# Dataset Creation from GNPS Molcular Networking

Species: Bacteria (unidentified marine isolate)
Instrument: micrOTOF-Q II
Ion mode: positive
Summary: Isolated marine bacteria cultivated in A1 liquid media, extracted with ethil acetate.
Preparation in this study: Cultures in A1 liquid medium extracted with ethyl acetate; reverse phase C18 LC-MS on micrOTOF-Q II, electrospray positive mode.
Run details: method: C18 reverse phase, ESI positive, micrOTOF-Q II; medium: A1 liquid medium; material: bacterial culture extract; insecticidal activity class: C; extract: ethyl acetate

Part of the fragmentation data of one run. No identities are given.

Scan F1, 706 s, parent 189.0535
90.038	16
91.051	19
92.013	7
98.082	11
102.047	38
102.141	4
103.050	37
104.053	14
105.036	100
105.941	8
106.073	16
114.966	8
115.062	20
116.055	14
117.056	15
118.969	5
128.049	20
131.124	10
134.054	14
143.068	10
156.044	11
161.061	13

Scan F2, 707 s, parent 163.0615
91.055	30
103.057	30
104.042	21
105.075	100
106.052	4
119.058	41
129.070	32
134.053	27
147.104	20
148.054	34

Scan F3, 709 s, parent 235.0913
78.044	6
101.038	6
102.041	96
103.047	20
105.066	13
108.059	6
109.072	5
114.082	6
115.052	6
116.083	6
117.054	7
118.061	6
128.046	53
129.055	100
130.066	14
133.047	21
134.069	10
145.053	7
152.060	8
169.079	6
205.076	14
235.088	21

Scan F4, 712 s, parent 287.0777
91.048	31
100.072	25
103.048	81
109.037	22
113.090	28
119.079	28
121.076	30
143.072	27
233.748	30
257.125	26
258.114	30
261.100	27
267.131	18
269.025	24
269.126	25
270.130	22
270.195	31
271.114	53
272.138	20
284.113	41
285.133	100
285.270	25

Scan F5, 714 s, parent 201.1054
89.042	13
91.051	81
102.041	18
103.053	29
104.047	54
105.033	18
105.072	18
107.055	42
108.048	16
115.052	67
117.052	19
119.055	48
120.046	100
121.039	13
122.060	13
124.019	12
128.048	17
129.073	19
130.061	13
140.059	12
143.091	11
147.078	11

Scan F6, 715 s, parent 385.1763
119.069	2
130.062	3
255.100	2
278.173	3
281.105	4
300.104	2
300.178	2
301.117	4
310.105	2
320.182	2
321.101	2
326.116	2
352.093	3
354.125	2
355.132	3
359.121	2
365.145	2
366.287	2
367.148	5
369.123	2
383.188	5
385.175	100

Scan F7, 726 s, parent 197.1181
91.052	94
95.076	100
99.033	52
104.050	29
107.043	49
108.065	40
109.040	42
109.094	38
110.048	24
111.069	51
114.031	60
121.069	45
122.030	43
127.056	49
135.051	37

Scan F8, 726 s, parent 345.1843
105.064	85
107.096	59
114.109	50
117.063	50
123.053	47
130.063	58
143.087	57
144.070	56
158.074	69
271.107	45
275.195	46
285.116	44
300.080	63
302.121	60
303.121	68
311.190	71
313.054	56
315.114	61
325.049	46
326.019	48
329.122	74
343.163	100

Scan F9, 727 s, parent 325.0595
105.032	5
117.042	4
130.068	12
143.069	4
258.095	5
262.100	4
264.068	5
264.123	5
276.047	8
277.060	4
280.149	4
281.137	3
282.137	3
292.026	13
293.037	6
306.072	10
307.054	12
307.210	4
310.040	100
311.047	25
312.039	9
323.218	4

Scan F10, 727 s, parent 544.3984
98.092	7
121.060	2
130.062	6
278.124	2
284.131	2
298.110	3
380.322	2
382.038	2
396.319	2
397.337	2
398.341	30
399.349	11
400.347	3
412.314	2
461.208	3
512.138	2
526.345	3
528.191	2
541.194	2
542.233	7
542.357	7
544.396	100

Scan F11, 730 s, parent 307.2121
99.010	23
103.049	28
106.055	24
107.073	21
108.047	26
115.050	22
116.048	47
132.040	47
159.010	22
248.111	21
259.089	22
262.128	35
263.088	100
264.114	30
265.169	21
280.118	33
281.086	30
287.077	56
288.116	37
289.110	26
291.089	62
305.153	41

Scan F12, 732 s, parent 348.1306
91.045	10
94.064	5
98.026	8
105.061	12
115.065	10
117.060	7
119.074	9
120.078	15
131.066	5
162.039	5
260.107	9
274.112	5
301.103	7
303.104	8
304.109	5
312.117	6
320.136	100
321.146	27
329.098	5
330.154	5
331.110	6
346.202	5

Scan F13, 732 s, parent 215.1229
93.044	33
95.090	17
98.069	21
102.041	20
103.050	95
105.069	38
107.063	21
109.078	26
111.047	50
112.055	17
114.075	17
115.055	22
121.074	100
129.049	21
130.026	20
131.049	46
137.067	18
154.059	12
159.076	17
168.078	25
200.112	17
215.121	16

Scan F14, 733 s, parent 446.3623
98.092	12
160.070	3
264.101	3
269.180	3
274.144	3
293.086	3
296.104	3
304.111	3
315.178	3
398.145	6
398.343	3
409.125	4
413.194	4
414.343	9
426.331	4
427.310	4
428.293	4
429.305	4
430.185	6
444.210	4
444.351	16
446.359	100

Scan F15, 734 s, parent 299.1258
103.054	16
104.047	6
105.060	7
112.079	6
127.049	9
129.049	6
129.872	6
130.065	100
131.060	7
141.086	5
142.070	6
160.859	6
256.108	7
268.108	9
269.107	47
270.111	10
271.120	37
272.118	9
280.101	6
281.111	12
283.119	7
283.182	7

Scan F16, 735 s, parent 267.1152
99.042	32
102.034	100
104.062	64
107.044	60
111.050	58
115.055	46
119.081	54
121.026	62
121.086	54
123.010	36
129.044	51
148.077	69
149.069	64
210.185	67
235.117	44
242.079	36
249.100	47
251.181	51
252.005	59
252.139	54
255.090	41
265.274	82

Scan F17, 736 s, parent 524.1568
95.010	6
110.050	3
133.070	3
143.069	3
255.090	4
266.064	4
283.085	7
284.108	6
285.104	4
290.099	3
311.082	11
313.097	5
314.092	4
319.146	3
327.123	3
385.158	3
407.112	4
408.102	6
425.115	10
521.292	3
522.304	9
524.160	100

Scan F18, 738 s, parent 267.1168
91.046	100
93.032	52
96.036	47
104.046	63
105.036	44
107.085	28
110.043	49
117.068	38
119.061	40
121.075	52
128.074	52
129.049	24
130.058	45
143.127	24
148.091	42
155.066	42
156.127	47
197.105	45
245.116	61
250.087	34
257.820	19
265.128	60

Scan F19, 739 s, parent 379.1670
95.018	20
100.997	21
106.068	19
107.046	40
122.065	22
130.058	38
137.076	20
151.121	25
234.039	19
256.099	41
278.116	34
292.095	20
298.695	25
299.118	20
327.136	25
334.106	34
347.052	21
359.202	28
360.137	52
361.226	20
377.177	90
379.165	100

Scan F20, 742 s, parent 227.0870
102.053	15
103.058	20
105.038	28
113.034	27
115.055	23
116.052	15
117.047	18
119.042	16
121.061	13
126.054	16
127.051	83
128.046	76
129.050	41
130.066	69
140.049	100
146.064	27
153.053	22
154.063	63
155.061	39
157.076	16
164.053	30
181.077	21

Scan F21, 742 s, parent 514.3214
97.096	11
99.043	22
107.088	10
125.094	13
145.095	6
259.153	15
263.120	8
281.114	6
303.182	55
304.177	9
327.199	6
347.206	29
354.131	6
371.118	7
391.236	24
392.234	8
435.265	13
479.281	100
480.280	13
497.283	21
512.160	13
512.261	9

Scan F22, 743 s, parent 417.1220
98.090	8
121.026	3
126.038	3
126.131	3
130.065	8
136.114	3
144.042	2
246.104	3
274.084	7
292.099	5
297.109	2
301.107	3
356.135	3
396.341	3
397.330	4
398.343	7
400.134	4
401.152	2
414.343	20
415.134	3
415.336	60
417.127	100

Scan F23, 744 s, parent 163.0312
70.939	4
96.089	17
104.976	9
105.068	100
106.073	24
117.065	9

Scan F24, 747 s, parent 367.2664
91.053	48
100.111	45
103.053	66
110.056	77
111.113	42
113.029	54
124.095	41
130.061	96
204.077	38
279.085	71
290.077	54
291.167	60
307.121	38
319.143	40
321.128	42
324.117	43
334.111	41
342.122	57
348.130	40
352.245	44
365.150	100
365.291	56

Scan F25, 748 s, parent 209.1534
93.057	36
95.058	31
96.076	100
98.056	39
104.044	39
105.062	86
107.062	55
108.037	70
108.116	34
112.022	35
112.978	41
115.064	94
117.052	47
120.079	41
129.037	35
132.087	34
134.051	45
140.051	41
142.060	61
146.101	40
168.119	46
193.090	41

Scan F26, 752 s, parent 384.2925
103.046	10
106.051	8
108.103	8
117.087	100
130.064	29
271.107	11
282.022	19
283.072	10
284.107	8
291.120	11
309.225	16
315.097	15
323.154	10
324.167	12
327.084	9
340.148	14
349.320	10
365.169	24
367.050	11
367.276	100
368.277	13
382.178	38

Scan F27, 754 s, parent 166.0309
93.042	33
93.976	24
96.045	27
103.058	22
104.051	60
105.070	100
107.067	27
109.151	8
111.030	27
118.034	5
122.059	20
123.012	17
125.068	31
126.047	19
161.024	7

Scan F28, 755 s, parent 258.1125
91.049	12
94.035	12
95.097	9
104.046	19
105.072	9
106.061	6
110.932	6
112.073	6
115.039	9
117.058	7
121.063	8
122.109	7
125.066	9
128.053	13
129.065	14
130.064	11
144.073	7
162.056	7
163.052	7
197.090	9
256.125	8
258.110	100

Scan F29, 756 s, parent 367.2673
103.050	48
105.079	31
121.078	26
130.053	28
175.806	25
263.074	24
292.111	45
296.121	31
307.108	27
309.108	50
312.951	29
322.139	28
324.138	37
331.236	27
333.199	53
340.101	31
348.172	35
349.127	51
351.112	31
351.361	33
363.957	28
365.146	100

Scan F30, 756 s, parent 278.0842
91.048	4
97.007	12
98.004	14
99.023	30
100.023	7
107.057	5
113.040	7
126.036	100
127.040	10
130.063	4
144.050	6
278.084	28

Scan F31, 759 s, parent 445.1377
98.087	5
105.062	3
109.085	3
143.074	6
144.043	3
154.068	3
264.063	7
280.096	3
289.138	3
292.050	3
293.070	14
294.067	3
296.116	8
307.091	6
308.094	100
309.094	21
310.090	4
315.096	5
316.074	4
397.320	3
443.193	7

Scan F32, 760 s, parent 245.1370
91.051	43
93.051	19
94.057	39
97.082	15
99.020	17
105.063	23
106.077	23
108.086	34
116.029	18
117.052	32
118.047	18
121.074	100
122.069	30
129.028	18
131.057	38
141.057	17
149.106	16
160.099	19
169.076	34
170.078	21
230.104	16
245.134	93

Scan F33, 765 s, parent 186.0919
94.063	5
102.044	100
103.046	39
105.063	8
115.051	24
116.062	15
117.055	19
118.058	4
121.061	5
128.047	35
129.058	56
130.057	17
131.069	4
133.054	8
141.057	4
143.071	30
144.080	5
158.097	10

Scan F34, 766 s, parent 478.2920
98.097	8
99.024	12
99.102	14
104.043	12
129.058	10
130.070	11
276.090	10
277.123	10
285.098	14
286.143	9
287.122	8
311.098	8
314.118	9
376.173	8
380.327	91
381.336	14
398.344	29
399.349	9
434.183	8
445.063	9
476.316	37
478.290	100

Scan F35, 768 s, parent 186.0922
102.045	100
103.047	32
104.051	10
105.055	4
115.054	27
116.053	7
117.059	7
128.048	25
129.056	68
130.067	17
133.052	12
142.061	6
143.073	30
144.076	5
158.095	25
186.095	10

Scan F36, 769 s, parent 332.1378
91.052	3
103.052	21
130.064	100
131.068	18
151.044	3
270.099	3
292.193	3
314.310	5
315.114	7
316.111	7
330.296	9
332.139	9

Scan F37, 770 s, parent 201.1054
90.873	7
91.040	23
103.052	28
104.055	52
105.029	44
107.054	58
114.960	25
115.021	13
115.075	25
116.044	23
117.049	28
118.046	35
119.042	100
120.038	36
123.080	60
130.080	26
131.056	35
132.065	17
140.094	22
141.063	28
145.084	22
147.062	28

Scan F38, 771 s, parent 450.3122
98.094	6
414.334	83
415.335	13
416.341	4
448.310	6
450.312	100

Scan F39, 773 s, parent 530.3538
122.071	37
263.091	6
273.091	9
300.085	7
307.117	6
325.174	6
328.089	6
329.096	6
340.059	6
356.162	5
366.117	6
367.182	6
368.109	6
369.147	6
382.321	9
396.328	12
398.337	7
511.274	6
512.326	13
528.239	14
528.341	13
530.354	100

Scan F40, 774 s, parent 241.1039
102.039	4
113.039	12
114.038	4
115.055	51
116.061	7
117.058	4
130.072	3
139.061	5
140.050	100
141.052	11
142.062	6
166.061	5
167.061	27
169.075	11
185.072	5
211.090	6
223.085	4
241.105	7

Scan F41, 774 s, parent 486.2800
98.098	6
117.061	5
119.067	4
130.068	7
260.114	5
275.115	6
282.141	5
286.140	6
289.091	7
296.147	17
301.113	5
308.121	5
323.152	4
354.078	5
359.154	5
365.026	5
404.252	5
454.156	5
466.314	4
484.165	10
484.255	15
486.281	100

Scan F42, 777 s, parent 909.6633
398.342	86
399.345	100
400.345	41
401.348	7

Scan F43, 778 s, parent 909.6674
398.341	66
399.345	100
400.347	43
401.355	4

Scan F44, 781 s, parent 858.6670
398.338	100
399.342	95
400.346	24

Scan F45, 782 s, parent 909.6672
398.341	70
399.344	100
400.347	44
401.349	5

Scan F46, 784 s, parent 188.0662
89.029	3
102.042	100
102.923	3
103.047	55
104.048	8
106.926	4
116.046	6
117.058	14
118.055	11
128.048	20
129.054	31
130.070	3
133.050	19
134.052	5
143.074	7
144.091	4
177.897	6

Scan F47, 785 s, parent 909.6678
398.340	69
399.344	100
400.346	43
401.349	5

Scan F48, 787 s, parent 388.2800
95.014	40
105.072	45
109.099	36
119.076	39
127.021	39
144.048	42
266.098	52
276.205	36
278.104	95
289.144	42
297.087	37
301.102	55
315.097	58
324.224	36
335.238	100
336.225	68
337.259	49
354.016	36
363.292	37
369.137	42
371.248	45
372.182	39

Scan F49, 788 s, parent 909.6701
398.340	69
399.344	100
400.347	50
401.351	5

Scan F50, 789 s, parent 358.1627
91.049	100
117.030	64
128.057	36
132.056	55
148.047	31
157.081	31
177.060	33
265.161	30
268.068	46
269.087	39
274.124	30
281.081	32
287.068	33
312.105	44
316.167	34
319.101	31
320.094	33
321.083	28
325.143	39
328.148	36
339.165	36
356.091	37

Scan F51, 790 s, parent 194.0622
93.044	31
97.004	9
103.055	38
105.068	21
106.065	28
107.048	100
109.009	27
112.069	29
115.062	29
134.002	35
134.102	31
143.080	28

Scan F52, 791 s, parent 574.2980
110.056	3
264.100	3
267.112	3
268.146	3
274.098	4
276.082	7
278.088	3
292.110	3
302.138	4
327.976	3
355.124	4
398.355	4
418.151	5
468.111	4
471.748	3
494.207	3
527.201	4
539.279	3
559.337	8
571.347	3
572.251	7
574.297	100

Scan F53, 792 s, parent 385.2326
105.075	41
115.013	40
117.090	79
124.069	45
150.049	45
269.181	51
278.091	62
279.034	41
292.128	46
293.075	47
307.079	41
333.222	42
334.111	45
338.112	36
342.120	56
357.229	41
366.200	43
367.171	55
367.274	100
368.116	59
369.146	41
383.169	83

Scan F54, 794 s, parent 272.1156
85.068	1
91.047	1
94.027	2
102.031	2
103.054	3
115.052	1
116.046	5
117.059	5
118.061	2
122.094	1
128.057	1
130.052	2
142.057	1
143.057	1
144.057	1
158.056	1
256.091	6
257.097	3
268.083	2
269.092	1
270.103	10
272.117	100

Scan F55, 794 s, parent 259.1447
91.051	4
92.063	5
94.073	4
97.007	5
104.041	4
105.069	4
107.055	6
108.991	4
109.135	5
117.067	4
121.097	4
122.081	4
123.087	4
124.076	7
131.043	4
133.094	4
135.090	21
136.085	4
142.067	7
184.097	4
244.131	4
259.143	100

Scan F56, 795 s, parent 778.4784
277.201	12
294.168	14
313.118	16
331.119	20
351.126	11
362.142	14
365.107	11
397.220	14
398.333	47
399.351	23
405.193	14
411.140	15
481.169	17
542.357	12
545.278	11
557.136	13
743.446	13
744.421	21
750.363	13
761.464	13
762.455	46
778.472	100

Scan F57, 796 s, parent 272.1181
91.052	3
102.046	1
103.051	1
113.043	1
116.050	5
117.054	3
118.066	2
128.051	1
129.061	1
130.075	1
135.048	1
143.058	3
144.092	2
243.088	1
245.108	1
255.091	1
256.089	7
257.092	3
258.105	1
269.091	1
270.106	7
272.119	100

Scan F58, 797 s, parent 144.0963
99.021	34
101.545	22
112.021	53
112.233	13
112.305	14
113.030	100
114.192	17

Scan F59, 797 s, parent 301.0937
105.064	3
107.074	3
112.037	2
115.047	3
119.087	3
124.023	3
125.023	3
159.080	3
168.075	2
255.095	17
256.038	3
258.110	5
267.089	3
270.070	5
282.106	2
283.078	16
284.073	3
285.100	3
298.139	3
299.100	3
299.181	3
301.097	100

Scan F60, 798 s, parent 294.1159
74.921	9
92.055	8
107.069	7
111.066	7
112.021	16
113.026	45
115.023	7
121.096	7
122.078	6
126.031	8
130.066	7
133.056	8
166.059	7
236.103	7
241.102	7
260.195	7
260.793	7
262.093	9
265.126	7
277.202	9
278.098	10
294.115	100
